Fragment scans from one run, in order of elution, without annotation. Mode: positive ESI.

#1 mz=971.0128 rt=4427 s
687.880:3 715.879:6 896.070:4 898.194:4 912.195:8 914.242:13 915.088:84 916.033:57 917.126:5 936.162:14 937.178:7 938.127:5 940.165:3 944.251:4 953.229:40 954.184:100 955.144:28

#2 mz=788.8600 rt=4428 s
184.032:12 298.325:5 340.395:7 365.446:3 552.709:23 592.868:3 603.717:8 728.990:4 730.834:7 732.826:4 752.960:7 754.118:9 755.034:4 760.024:5 761.116:4 770.328:14 770.957:70 771.945:100

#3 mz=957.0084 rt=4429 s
896.828:4 898.215:3 900.155:4 902.162:7 913.231:3 921.161:4 922.165:14 923.243:6 926.147:6 930.242:5 939.147:18 940.186:100 941.226:44

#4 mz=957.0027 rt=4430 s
284.284:3 881.107:3 897.039:4 899.059:4 900.251:3 901.031:8 915.126:5 921.163:11 922.258:7 938.202:10 939.130:100 940.149:50

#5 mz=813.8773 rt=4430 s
184.034:7 295.318:4 337.398:4 365.433:4 407.417:5 421.460:6 435.480:5 449.658:6 491.557:7 505.661:6 533.729:7 545.755:4 547.727:10 561.785:10 575.597:8 589.780:10 603.843:10 617.726:8 631.897:9 645.800:8 659.831:8 673.835:9 687.770:11 701.835:9 715.921:9 729.876:9 744.000:9 755.870:15 756.978:3 758.030:14 771.994:4 778.074:5 795.959:100 796.960:8

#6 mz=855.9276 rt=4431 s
477.584:3 519.599:4 547.647:4 561.784:4 588.740:3 589.830:5 603.775:4 645.915:5 687.820:5 701.861:4 715.863:4 730.064:5 743.995:3 757.998:6 771.973:10 779.838:3 786.052:5 796.089:4 797.959:68 798.958:4 799.962:5 812.091:5 814.044:18 819.918:6 837.030:7 838.001:100 838.956:13

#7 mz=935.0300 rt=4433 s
879.965:17 899.211:12 900.219:11 916.151:5 917.182:100 918.231:8

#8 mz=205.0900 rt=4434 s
70.078:5 104.060:8 111.151:3 123.113:10 137.040:3 145.104:4 149.141:100 161.111:9 162.893:19 163.817:13 187.215:28 188.129:15

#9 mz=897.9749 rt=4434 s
561.733:3 575.777:3 603.922:4 617.742:3 630.949:3 645.907:6 687.959:5 729.959:6 772.001:8 786.113:3 796.020:3 800.051:4 814.059:8 824.106:4 828.092:3 838.056:8 840.042:18 841.996:7 854.142:3 855.993:11 862.094:9 866.145:4 879.175:10 880.100:100 881.066:13

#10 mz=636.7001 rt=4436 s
324.444:18 352.474:18 618.852:100 619.820:24

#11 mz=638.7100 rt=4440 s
619.909:100 620.915:22

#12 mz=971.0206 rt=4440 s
687.793:3 912.948:4 914.020:11 915.102:14 916.003:4 935.355:5 936.250:12 952.211:7 953.243:54 954.159:100

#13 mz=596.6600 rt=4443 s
356.430:30 357.436:100 358.424:68 577.758:7 578.714:6

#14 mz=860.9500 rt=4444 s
300.325:6 356.397:6 370.434:4 534.712:3 548.796:7 562.826:3 566.764:4 576.786:5 577.760:3 578.780:4 590.855:6 592.838:3 594.790:4 604.798:6 650.866:7 802.955:3 825.963:3 842.136:11 843.083:100 844.067:66

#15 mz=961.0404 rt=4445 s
203.169:3 606.776:7 618.843:3 634.873:3 635.828:5 636.814:4 898.011:6 899.327:5 900.173:14 901.267:4 903.208:5 905.161:5 906.084:5 908.223:11 915.313:5 916.200:6 919.108:4 926.047:78 930.482:4 942.166:16 943.258:78 944.114:100 945.075:4

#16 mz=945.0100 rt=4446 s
271.142:3 604.908:3 831.118:6 832.109:14 857.111:4 882.200:3 885.070:5 887.143:5 888.018:10 888.990:38 899.232:8 900.089:3 901.183:3 908.267:4 909.158:11 910.204:21 913.139:6 915.240:5 926.239:19 927.174:100 928.146:65

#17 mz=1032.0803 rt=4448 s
98.902:11 109.101:20 160.796:10 173.096:19 175.890:12 181.179:12 184.073:57 196.111:12 216.032:12 260.925:14 261.788:11 276.144:11 307.759:11 476.242:11 527.740:12 598.523:13 688.741:14 795.243:12 892.998:11 976.869:100 1016.030:14

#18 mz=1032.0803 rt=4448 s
653.786:4 676.800:6 677.830:4 717.820:7 724.829:6 738.798:4 752.987:4 776.983:4 780.971:4 808.910:5 894.278:6 921.046:5 949.234:5 950.375:4 961.142:6 963.225:4 969.287:4 970.248:17 973.021:10 974.969:10 976.119:15 977.142:100 978.060:6 980.239:6 984.022:10 987.153:4 989.361:8 997.193:10 998.157:31 999.814:46 1001.213:6 1003.282:4 1005.595:5 1015.145:95 1016.050:57 1016.714:5

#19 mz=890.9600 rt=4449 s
201.061:15 259.176:5 300.263:6 838.085:3 856.057:9 872.060:4 873.163:21 874.063:100

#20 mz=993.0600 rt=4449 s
95.086:7 102.950:3 109.101:7 123.117:8 126.112:3 137.175:3 192.916:4 199.074:3 244.237:3 265.972:3 289.847:3 368.423:3 384.008:3 415.951:3 498.491:3 548.893:3 765.692:3 864.885:3 880.779:6 888.503:3 936.835:9 947.330:3 974.992:6 993.052:100

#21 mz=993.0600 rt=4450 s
614.706:6 635.785:3 663.870:5 740.967:4 847.102:3 848.228:12 862.165:7 905.270:3 909.114:4 919.122:4 922.827:6 928.404:5 933.006:4 934.286:4 935.195:10 936.203:7 936.980:47 937.668:3 940.124:5 946.593:3 947.376:4 949.053:3 957.244:4 959.295:11 961.146:4 965.285:4 975.164:100 976.192:12

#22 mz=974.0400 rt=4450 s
217.129:5 259.204:5 297.275:3 300.310:4 606.884:4 618.745:6 647.582:3 651.902:4 660.893:4 675.027:4 676.857:5 678.067:3 704.910:3 844.092:4 847.974:3 899.323:4 914.148:9 915.098:6 916.227:7 917.146:11 918.141:11 921.332:5 928.218:4 929.164:6 937.446:5 938.244:17 939.149:36 940.199:5 942.071:5 943.199:5 946.169:6 955.198:42 956.196:100 957.156:77

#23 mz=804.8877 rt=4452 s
272.295:3 282.315:4 296.331:11 300.326:42 328.357:2 356.388:2 786.878:5 804.889:100

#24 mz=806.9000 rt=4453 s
272.295:9 273.298:7 282.315:14 283.319:13 296.331:28 297.334:30 298.338:8 300.326:100 301.329:93 302.332:22 328.357:5 329.361:5 356.388:3 357.392:4 708.738:4 787.881:3 788.885:16 806.899:69

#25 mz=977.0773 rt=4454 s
922.018:8 941.185:8 942.192:11 958.259:6 959.211:100 960.128:6

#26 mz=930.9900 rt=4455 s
896.064:8 913.162:9 914.109:100

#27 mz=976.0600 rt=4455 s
95.085:57 109.102:47 123.080:41 123.117:45 135.080:90 190.058:34 217.123:100 223.906:27 326.854:33 395.724:40 539.101:35 558.117:39 580.427:34 797.714:39 890.939:36 910.464:36 919.804:50 957.059:36 958.033:72

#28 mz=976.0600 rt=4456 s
217.213:3 606.791:5 620.783:4 675.705:4 676.757:6 704.751:4 723.945:6 844.859:5 849.882:3 900.175:3 901.059:4 913.354:4 916.132:6 917.940:4 919.059:9 919.999:23 921.128:11 923.214:22 932.102:3 939.335:4 941.097:100 942.010:4 945.350:3 957.219:24 958.158:62 959.179:98 960.098:3

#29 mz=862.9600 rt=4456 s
124.112:1 171.113:1 203.140:1 282.315:1 338.380:1 534.597:1 548.613:1 549.616:3 550.620:1 577.651:1 590.658:1 591.664:1 596.662:1 604.670:1 605.677:2 732.799:1 746.816:1 760.824:1 774.836:1 788.858:1 843.944:4 844.942:4 862.965:100

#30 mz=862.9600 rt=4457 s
549.856:12 590.855:11 595.777:12 605.835:12 606.803:10 761.054:11 775.107:10 844.156:100 845.091:79 846.051:48

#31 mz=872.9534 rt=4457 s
536.769:4 560.748:9 578.828:3 588.912:7 589.886:3 604.886:5 606.769:5 616.885:5 618.850:4 636.854:39 687.749:13 704.938:3 733.016:4 747.025:5 775.073:24 789.104:5 815.084:10 816.043:7 817.034:6 831.075:8 837.047:7 838.059:17 839.121:3 841.097:4 854.241:8 855.115:100 856.111:69

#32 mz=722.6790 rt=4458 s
133.086:8 247.206:5 291.236:6 338.379:17 352.393:13 576.645:14 604.674:5 632.706:100 703.791:12 720.942:3

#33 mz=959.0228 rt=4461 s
538.740:4 886.305:3 907.256:10 924.191:5 925.143:100 926.051:3 941.315:6 942.231:12 943.176:34

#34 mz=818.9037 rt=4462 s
300.305:17 328.378:7 356.415:25 506.756:6 534.728:11 562.698:17 590.685:6 800.995:100 802.003:84

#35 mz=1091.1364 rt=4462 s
109.101:4 113.059:3 131.070:5 866.762:4 921.814:6 922.821:30 977.885:14 978.883:100 1034.947:16 1091.137:23

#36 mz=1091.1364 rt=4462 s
979.051:13 1034.117:8 1035.107:100 1035.787:5 1073.294:9

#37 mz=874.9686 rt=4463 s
562.846:28 590.864:23 618.902:23 647.005:5 857.201:100 858.210:32

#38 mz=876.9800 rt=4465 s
562.872:10 563.851:18 590.896:6 591.868:15 618.922:7 619.926:16 858.273:100 859.255:13

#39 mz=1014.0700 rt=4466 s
726.803:3 940.237:4 954.180:8 957.368:11 958.141:59 968.217:7 969.245:5 970.394:3 978.244:15 979.327:8 986.316:5 995.395:7 996.206:100 997.233:15

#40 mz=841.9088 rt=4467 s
183.974:8 351.371:4 379.414:6 449.551:4 463.562:7 491.559:5 505.612:5 533.683:6 547.669:7 559.775:8 561.666:6 573.774:3 575.800:5 589.788:11 601.763:5 603.801:9 617.768:7 631.771:11 645.860:10 659.903:6 673.952:9 687.853:11 697.970:4 701.916:7 715.900:9 729.969:9 740.045:4 743.937:7 757.940:9 771.899:11 781.938:5 785.242:4 785.953:9 812.042:4 823.999:100 824.768:11

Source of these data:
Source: Homo sapiens
Instrument: LTQ Orbitrap Velos
Time: 36 h
Treatment: mock infection
Material: primary human airway epithelial cells
Method: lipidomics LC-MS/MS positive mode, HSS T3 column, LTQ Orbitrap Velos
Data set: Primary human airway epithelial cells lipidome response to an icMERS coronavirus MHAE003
